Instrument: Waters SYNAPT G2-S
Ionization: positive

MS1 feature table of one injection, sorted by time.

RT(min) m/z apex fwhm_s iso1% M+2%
14.59 521.264 1.2e4 25 33 -
14.59 595.240 9.4e3 21 - -
14.65 738.503 3.4e4 17 48 -
14.65 597.485 1.4e4 17 - -
14.65 259.169 1.2e4 21 - -
14.73 619.285 1.6e4 21 39 -
14.73 563.225 1.5e4 14 - -
14.73 731.413 1.5e4 14 - -
14.79 830.566 6.4e5 35 50 -
14.79 434.234 9.5e4 21 26 -
14.79 478.198 2.7e4 26 28 15
14.79 309.221 2.0e4 21 25 -
14.79 436.247 1.7e4 25 - -
14.88 552.400 5.9e4 42 39 9
14.88 456.216 4.4e4 21 27 -
14.88 494.171 1.6e4 26 30 -
14.88 766.532 1.3e4 47 47 -
14.88 472.189 1.2e4 26 28 -
14.88 149.023 1.1e4 21 - -
14.94 760.582 4.4e5 51 44 10
14.94 708.508 1.4e4 26 50 -
14.94 412.250 1.3e4 21 - -
15.00 663.451 3.3e6 16 44 9
15.00 685.432 9.1e5 16 42 8
15.00 782.563 5.6e5 16 40 -
15.00 607.388 4.1e5 16 39 7
15.00 701.406 2.6e5 16 40 14
15.00 834.597 1.9e5 44 45 14
15.00 327.077 1.6e5 16 16 -
15.00 495.264 1.5e5 16 31 10
15.00 383.139 1.4e5 16 20 -
15.00 439.202 1.2e5 16 25 -
15.00 798.537 1.2e5 55 41 27
15.00 551.326 1.1e5 16 36 7
15.00 574.382 5.5e4 16 31 -
15.00 812.537 4.1e4 30 14 -
15.00 790.555 3.1e4 42 - -
15.00 531.267 2.5e4 21 28 -
15.00 793.480 2.1e4 35 59 -
15.00 337.273 1.9e4 30 22 -
